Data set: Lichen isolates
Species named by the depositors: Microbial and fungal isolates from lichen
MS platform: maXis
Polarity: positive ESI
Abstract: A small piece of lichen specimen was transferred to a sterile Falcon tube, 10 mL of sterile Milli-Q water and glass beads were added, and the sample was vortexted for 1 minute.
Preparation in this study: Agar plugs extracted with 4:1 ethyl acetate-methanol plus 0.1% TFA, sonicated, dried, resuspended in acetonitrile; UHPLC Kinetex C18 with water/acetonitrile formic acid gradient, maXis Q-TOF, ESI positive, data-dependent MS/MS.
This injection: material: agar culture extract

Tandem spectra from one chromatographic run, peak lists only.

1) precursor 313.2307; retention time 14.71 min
m/z (Th)	RA
88.007	32
132.933	40
153.018	34
168.178	35
170.207	48
172.009	34
173.076	41
181.103	49
189.020	41
214.082	36
222.993	37
231.072	40
243.954	39
249.993	54
251.156	47
267.093	36
271.897	32
271.975	40
272.166	40
296.026	45
302.948	38
311.190	36
313.233	999

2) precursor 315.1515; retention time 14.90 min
m/z (Th)	RA
108.066	558
109.096	735
123.118	632
150.071	852
155.155	676
158.967	588
171.004	646
190.031	544
224.017	676
235.160	676
241.081	617
253.195	602
256.834	691
263.241	617
272.961	558
278.188	794
299.065	558
313.236	999

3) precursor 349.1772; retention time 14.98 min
m/z (Th)	RA
149.021	646
170.974	558
174.022	676
186.106	514
212.106	749
216.070	999
224.071	749
226.086	705
234.937	764
249.173	764
256.101	676
267.116	529
270.108	676
277.975	661
280.233	544
301.945	529
306.151	602
347.228	646

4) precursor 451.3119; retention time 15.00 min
m/z (Th)	RA
157.103	65
161.109	68
165.092	64
193.085	62
254.206	55
254.994	57
270.191	74
271.201	83
296.193	58
323.231	77
337.286	91
347.131	57
347.417	62
358.767	84
370.790	58
375.901	57
390.672	55
394.312	113
407.169	57
407.215	60
410.372	80
412.324	67
434.368	70
449.155	116
449.239	81
449.281	57
449.328	64
451.316	999

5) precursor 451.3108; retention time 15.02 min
m/z (Th)	RA
109.886	113
123.122	76
151.160	79
152.853	68
155.088	74
156.016	91
158.104	59
162.979	63
183.117	61
188.841	64
298.204	59
305.076	64
319.090	66
337.162	68
343.912	79
365.147	63
371.223	61
388.790	79
411.325	174
411.857	78
412.333	66
433.398	98
446.392	63
449.288	230
449.395	76
451.317	999

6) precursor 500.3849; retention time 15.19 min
m/z (Th)	RA
108.959	84
113.875	101
131.078	124
144.075	105
158.964	103
184.894	88
199.957	92
226.948	174
231.066	84
236.150	999
237.153	310
238.203	92
304.909	86
306.893	86
308.010	88
336.753	84
362.916	132
367.330	140
385.329	88
403.678	101
440.458	130
449.256	90
456.299	107
466.354	101
471.768	101
483.383	142
498.302	92
498.365	109

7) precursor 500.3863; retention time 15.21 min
m/z (Th)	RA
110.128	135
135.110	97
136.121	103
159.069	83
180.148	99
204.056	105
223.119	87
229.279	91
236.151	999
237.150	250
294.948	91
311.022	87
311.282	89
327.275	103
362.926	103
370.059	83
391.338	79
413.697	81
424.856	107
426.523	79
442.301	101
454.822	103
479.129	83
482.389	207
483.382	81
492.729	87
497.810	95
498.375	81

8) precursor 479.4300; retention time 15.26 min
m/z (Th)	RA
129.057	264
161.131	243
173.075	259
225.146	460
228.156	264
250.916	296
259.183	280
265.949	269
266.251	206
267.871	217
269.097	206
298.839	280
312.877	248
319.299	217
321.026	275
321.324	809
322.331	687
373.334	222
389.189	211
405.306	307
421.363	566
422.358	381
458.354	269
459.409	233
461.428	999
462.431	407
463.428	402
476.425	269

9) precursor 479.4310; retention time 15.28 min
m/z (Th)	RA
123.113	51
130.074	59
176.078	55
184.888	75
208.759	45
225.139	94
225.171	55
276.920	52
289.967	46
299.814	48
304.248	52
309.849	44
321.320	135
379.943	58
397.221	46
405.354	45
406.380	67
421.358	159
422.397	50
423.385	93
424.365	44
461.427	462
462.430	144
463.428	94
477.235	45
477.304	49
477.925	65
479.437	999

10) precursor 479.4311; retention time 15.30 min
m/z (Th)	RA
173.083	75
191.242	52
214.959	61
225.144	56
226.146	56
227.155	58
234.110	58
272.984	55
321.325	108
322.331	97
380.340	59
384.989	66
396.013	53
405.355	72
409.888	61
419.180	68
421.361	89
422.359	61
423.383	59
424.371	71
440.086	66
440.132	62
461.428	288
462.433	141
463.437	58
467.949	59
477.434	98
479.437	999

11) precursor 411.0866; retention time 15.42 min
m/z (Th)	RA
95.086	47
119.085	39
121.101	33
180.150	39
223.070	36
224.833	36
237.049	33
242.988	54
258.152	50
341.877	47
341.966	34
342.312	35
343.203	36
351.236	48
352.155	35
355.089	45
356.952	38
365.409	35
371.107	37
395.312	46
411.092	999

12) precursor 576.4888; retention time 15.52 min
m/z (Th)	RA
48.993	41
219.177	46
298.306	62
301.141	999
302.142	141
540.348	41

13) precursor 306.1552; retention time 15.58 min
m/z (Th)	RA
111.078	166
141.847	180
149.022	525
151.988	166
200.856	184
239.153	180
261.039	166
265.142	193
274.950	241
306.159	999

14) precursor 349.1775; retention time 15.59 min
m/z (Th)	RA
82.884	347
99.920	372
110.940	355
127.037	471
132.987	380
151.091	355
155.907	396
169.986	421
190.091	438
216.065	999
230.075	636
235.950	396
254.933	339
256.110	355
258.895	380
259.107	355
260.309	446
265.083	339
276.299	413
303.836	372
306.093	916
307.105	429
309.185	339
318.163	463
324.101	495
325.112	421
342.227	429
347.269	363

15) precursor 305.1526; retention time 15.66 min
m/z (Th)	RA
67.990	58
117.944	56
118.847	40
149.021	204
163.116	59
183.934	51
261.109	40
276.189	37
285.058	65
285.289	63
302.910	42
303.141	89
305.157	999

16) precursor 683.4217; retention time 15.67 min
m/z (Th)	RA
132.983	58
142.935	61
185.893	63
218.996	59
263.120	72
445.131	55
544.152	61
551.157	58
597.151	58
603.959	61
624.300	66
651.392	63
679.448	67
681.530	64
681.904	94
683.431	999

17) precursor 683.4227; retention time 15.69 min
m/z (Th)	RA
186.089	64
221.036	51
251.175	62
259.084	78
271.978	65
274.221	61
297.043	55
325.212	51
346.778	55
368.849	52
419.191	52
423.157	61
428.847	53
459.267	65
518.694	72
522.718	66
615.497	58
639.162	52
645.032	58
654.545	55
679.591	49
680.772	51
683.432	999

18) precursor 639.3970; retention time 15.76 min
m/z (Th)	RA
158.965	33
211.150	35
273.187	51
286.164	37
287.145	36
293.224	34
345.785	41
347.208	36
377.318	205
378.319	42
379.327	46
439.092	33
465.214	34
508.877	48
518.490	42
520.218	33
525.730	34
541.675	37
553.294	64
554.583	37
561.702	36
575.254	33
590.907	33
592.137	35
600.506	37
607.378	47
622.431	93
639.406	999

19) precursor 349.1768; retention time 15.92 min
m/z (Th)	RA
149.034	882
199.057	849
216.065	999
219.795	649
230.078	782
236.963	733
261.222	832
268.158	882
279.214	599
280.126	749
280.193	633
282.336	716
310.849	816
333.408	816
338.285	799
347.252	533

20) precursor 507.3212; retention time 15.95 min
m/z (Th)	RA
45.041	51
111.036	52
138.862	41
166.085	37
174.048	52
183.071	42
192.767	42
214.122	42
227.954	41
241.161	42
243.118	47
264.928	41
289.149	38
309.276	46
328.267	53
335.100	50
382.191	43
421.208	38
422.221	46
435.227	41
436.249	42
457.895	47
467.327	47
483.192	46
496.841	47
504.402	39
505.346	40
507.329	999

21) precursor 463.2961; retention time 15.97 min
m/z (Th)	RA
101.893	45
127.042	60
145.008	47
209.013	42
215.099	45
216.095	46
225.945	53
226.116	38
234.988	46
243.124	72
300.114	39
359.212	61
361.388	55
377.190	68
385.102	50
387.182	63
401.354	40
410.186	47
415.845	46
417.242	59
424.703	66
425.244	49
427.060	46
443.843	39
447.410	51
461.047	45
461.282	43
463.302	999

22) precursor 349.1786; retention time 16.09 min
m/z (Th)	RA
67.900	57
100.053	39
132.167	39
144.044	46
165.133	42
172.072	47
216.067	44
226.085	44
254.174	44
288.919	38
289.237	46
297.764	44
300.139	48
308.965	38
329.000	46
346.245	40
347.242	49
349.184	999

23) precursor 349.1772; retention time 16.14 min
m/z (Th)	RA
68.053	505
121.099	449
123.116	438
140.000	449
153.126	483
178.195	471
181.119	404
184.151	494
188.063	427
191.185	393
200.070	999
212.063	393
216.065	809
222.067	404
235.157	416
236.192	438
309.143	606
329.351	505
338.252	528
347.188	550
347.274	561

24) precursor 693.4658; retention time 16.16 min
m/z (Th)	RA
95.082	661
226.955	741
227.954	644
308.126	709
337.283	661
339.289	564
362.930	677
412.301	806
413.964	564
450.481	564
458.027	661
459.528	677
535.907	644
539.349	580
541.468	757
551.500	950
590.082	580
596.996	693
598.763	709
614.079	628
650.438	725
679.465	693
689.581	580
690.639	564
691.099	661
691.410	999

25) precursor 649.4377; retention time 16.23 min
m/z (Th)	RA
144.094	77
164.933	67
226.952	41
243.929	61
289.091	75
308.902	67
318.156	72
357.152	61
379.925	60
384.033	68
407.205	65
424.904	73
501.916	87
511.914	75
559.187	65
628.630	61
647.427	60
649.446	999

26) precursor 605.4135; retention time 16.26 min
m/z (Th)	RA
173.083	81
226.966	79
387.308	71
393.063	66
402.974	71
466.890	62
472.861	60
536.805	79
603.394	62
605.422	999

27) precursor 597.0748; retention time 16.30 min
m/z (Th)	RA
161.058	79
244.146	70
285.007	70
297.043	85
297.259	85
301.112	109
310.891	77
314.269	79
321.244	96
337.291	117
338.265	102
353.388	68
369.226	89
505.288	89
513.973	109
529.658	85
561.094	75
563.884	68
564.314	92
565.728	85
579.478	70
583.053	90
585.747	74
587.237	70
593.858	89
595.386	268
595.519	68
597.083	999

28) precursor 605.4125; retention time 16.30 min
m/z (Th)	RA
135.003	796
147.130	684
173.091	851
174.080	796
226.952	814
300.328	684
389.665	814
395.332	740
402.830	888
405.143	814
467.306	796
473.082	666
489.174	999
501.341	648
502.219	666
522.850	740
522.964	943
558.325	722
567.330	666
603.417	722

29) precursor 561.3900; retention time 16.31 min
m/z (Th)	RA
164.936	81
230.141	99
264.928	73
278.809	81
337.154	66
395.023	81
454.871	105
507.796	123
517.286	77
543.062	71
546.448	66
550.616	103
551.471	77
554.624	57
558.363	93
559.370	106
559.436	70
559.480	59
561.394	999

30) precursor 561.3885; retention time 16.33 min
m/z (Th)	RA
110.067	778
113.128	728
143.946	847
161.101	694
185.016	677
228.890	999
229.143	796
233.174	778
281.858	711
287.209	677
296.104	677
321.066	677
325.784	813
327.709	813
337.140	745
370.453	711
371.177	847
424.150	694
469.005	829
473.832	677
478.727	897
488.294	813
497.369	694
513.252	711
526.306	813
530.300	965
539.922	999
558.867	829

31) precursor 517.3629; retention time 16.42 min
m/z (Th)	RA
142.153	739
184.070	912
185.083	565
222.969	521
226.950	999
230.933	637
242.929	521
253.746	594
288.736	666
303.184	782
310.200	623
364.410	550
370.200	710
383.167	536
385.180	565
387.778	623
420.872	521
422.106	579
437.871	536
448.510	623
455.304	710
467.880	608
473.173	565
477.517	565
479.393	912
493.020	579
506.698	536
515.255	637

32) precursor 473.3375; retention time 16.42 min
m/z (Th)	RA
140.991	86
147.110	95
206.949	97
291.094	97
291.879	77
303.874	82
319.307	88
337.132	90
355.329	84
385.872	79
407.088	88
416.328	79
421.358	86
466.147	101
473.344	999

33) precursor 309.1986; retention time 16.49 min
m/z (Th)	RA
142.004	56
149.021	39
149.050	52
157.100	43
164.836	38
167.023	40
177.089	57
214.119	55
221.150	53
224.855	43
227.237	47
250.986	39
254.209	37
254.892	46
258.018	42
266.875	63
285.734	37
291.893	37
307.157	36
309.203	999

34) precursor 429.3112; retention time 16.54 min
m/z (Th)	RA
50.019	530
118.071	555
122.124	703
134.098	530
140.068	543
158.964	518
173.073	518
226.895	456
226.954	999
228.944	543
297.229	555
354.134	444
370.805	444
370.943	506
371.173	629
386.240	493
411.339	604
427.221	555
427.291	345
427.324	567

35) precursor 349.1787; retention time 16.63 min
m/z (Th)	RA
199.023	45
199.063	46
208.075	47
212.068	37
216.064	100
238.086	36
261.138	71
267.012	44
284.124	37
289.223	43
303.198	33
309.041	55
315.166	35
334.290	43
335.325	50
346.130	37
347.115	48
347.260	44
349.182	999

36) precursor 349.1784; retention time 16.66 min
m/z (Th)	RA
60.071	32
174.135	39
190.052	32
203.135	32
207.149	39
210.012	34
212.909	41
216.065	59
224.076	42
228.017	34
236.259	28
266.820	35
272.766	34
280.132	33
282.908	41
302.176	32
303.336	31
307.255	43
318.159	45
320.150	28
320.980	31
329.339	39
331.354	38
347.209	37
347.254	38
349.182	999

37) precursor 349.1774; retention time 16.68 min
m/z (Th)	RA
74.889	32
90.999	28
117.154	32
137.924	31
151.096	29
186.782	34
194.096	27
199.066	30
200.168	26
224.202	25
239.098	25
245.024	35
254.809	29
270.124	25
281.053	25
283.240	26
306.179	35
322.791	30
329.201	28
332.235	28
334.277	27
344.300	28
345.287	27
346.256	28
347.005	26
347.153	40
347.213	29
349.183	999

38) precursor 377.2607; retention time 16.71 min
m/z (Th)	RA
100.077	616
121.101	520
155.088	479
155.105	561
183.116	493
213.843	589
217.814	657
246.994	561
251.181	999
277.133	561
290.758	575
293.241	479
296.241	479
309.193	438
331.082	657
333.208	616
334.972	602
337.173	548
358.816	698
365.067	493
375.079	548
375.227	411
375.262	671

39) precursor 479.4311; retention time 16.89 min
m/z (Th)	RA
110.069	309
110.102	381
125.102	295
143.126	374
157.107	395
163.996	273
178.171	302
215.192	273
225.144	280
227.149	288
238.919	266
293.227	266
321.329	848
338.141	345
365.307	288
412.859	330
421.364	388
423.372	553
425.659	280
439.368	266
446.779	453
461.429	999
462.425	632
462.471	280
463.431	288
468.039	359
477.318	295
477.436	273

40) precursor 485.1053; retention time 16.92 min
m/z (Th)	RA
100.071	23
196.971	23
222.978	23
256.142	24
264.135	35
271.099	23
279.001	25
298.895	24
303.188	23
319.153	22
329.769	23
351.144	28
384.075	22
386.909	23
413.106	24
415.236	30
430.857	24
444.372	24
458.321	26
459.224	24
467.988	24
479.433	57
481.357	25
482.294	32
482.795	46
482.956	34
483.305	25
485.110	999

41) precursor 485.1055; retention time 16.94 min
m/z (Th)	RA
136.046	14
229.019	16
283.099	13
283.290	18
299.753	16
300.057	14
302.284	20
317.084	17
335.730	13
347.884	14
352.887	13
357.353	13
359.982	14
365.185	15
370.039	13
417.051	13
417.250	14
419.844	16
429.099	14
447.865	15
463.439	13
464.155	13
477.704	13
482.296	13
482.421	19
482.799	16
483.337	20
485.112	999

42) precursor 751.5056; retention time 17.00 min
m/z (Th)	RA
136.960	87
164.012	71
173.075	79
173.115	81
221.086	90
225.028	75
225.049	71
226.952	75
279.078	73
309.206	77
323.191	81
335.143	71
390.853	90
400.198	83
413.227	92
452.319	71
459.250	79
460.172	81
478.931	138
513.188	87
566.723	81
581.324	98
615.494	87
686.152	71
712.367	75
713.382	77
734.086	96
751.514	999

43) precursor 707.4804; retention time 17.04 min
m/z (Th)	RA
156.965	55
184.899	43
200.952	43
263.111	43
384.380	40
436.960	43
462.853	44
481.121	45
499.899	51
503.184	45
563.503	44
570.065	49
577.292	40
604.764	47
639.460	45
652.674	55
655.362	52
656.840	40
683.721	55
707.488	999

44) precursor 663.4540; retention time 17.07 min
m/z (Th)	RA
226.949	677
235.159	745
265.963	762
311.046	644
311.253	694
314.203	610
330.898	779
331.738	847
339.006	999
339.941	677
374.301	779
375.311	660
455.488	677
495.959	644
499.934	644
583.356	728
596.437	711
598.222	762
617.096	592
627.488	711
642.408	779
642.529	931
660.420	745

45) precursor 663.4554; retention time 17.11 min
m/z (Th)	RA
129.986	18
207.043	26
225.048	25
226.956	19
301.160	20
311.228	20
351.998	18
354.883	20
355.066	22
371.169	31
374.302	24
375.310	20
376.020	27
378.324	22
388.135	19
390.290	20
488.324	19
595.144	20
599.541	20
600.360	19
631.636	20
640.033	20
650.006	24
652.662	20
661.340	23
661.433	25
661.509	36
663.464	999

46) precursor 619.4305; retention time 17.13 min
m/z (Th)	RA
117.093	57
177.118	36
204.053	43
267.243	44
337.099	39
400.751	51
415.426	46
430.931	36
433.654	55
466.967	41
474.728	53
518.843	37
529.740	40
531.367	38
542.760	52
548.329	35
574.505	67
575.211	47
584.634	40
603.563	38
615.487	90
616.500	222
617.114	52
617.272	62
617.425	63
617.513	67
617.583	44
619.436	999

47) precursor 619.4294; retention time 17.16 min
m/z (Th)	RA
187.183	276
226.952	298
260.885	239
265.959	228
289.257	234
314.188	207
316.164	234
356.351	266
410.493	213
448.156	282
470.010	213
513.031	228
534.207	255
545.709	223
548.074	223
549.981	244
553.244	223
569.503	298
578.305	298
615.426	228
615.497	999
615.554	228
615.939	234
616.078	250
616.494	484
617.402	414
617.498	218
617.562	319

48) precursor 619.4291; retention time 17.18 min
m/z (Th)	RA
103.017	147
107.081	147
128.956	155
209.210	211
217.103	183
226.953	311
261.895	235
267.181	167
273.181	167
301.713	155
347.098	183
379.921	187
402.136	155
430.898	183
468.815	179
483.175	175
531.231	155
562.953	151
574.998	151
590.599	151
596.889	207
612.053	195
614.251	207
615.484	311
616.498	999
617.138	231
617.419	370
617.516	390

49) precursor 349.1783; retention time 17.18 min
m/z (Th)	RA
145.964	79
158.964	75
162.915	92
166.080	70
178.918	60
183.166	82
184.147	68
204.101	68
216.063	53
218.919	82
225.046	61
226.089	67
242.954	82
256.098	73
278.115	75
284.131	68
285.966	60
305.208	87
318.834	73
347.172	61
349.183	999

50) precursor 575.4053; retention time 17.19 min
m/z (Th)	RA
135.930	62
252.878	59
264.863	60
295.102	68
311.197	101
322.087	72
337.271	73
428.295	65
451.038	60
473.152	59
511.684	64
513.626	67
515.477	60
516.883	73
533.026	67
538.249	73
551.518	60
552.505	65
572.342	73
573.435	62
575.409	999

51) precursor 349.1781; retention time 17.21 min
m/z (Th)	RA
191.809	408
194.887	397
200.072	387
216.068	999
232.011	537
239.128	387
289.128	441
297.122	483
298.974	462
317.655	397
335.705	537
344.706	537
346.345	387
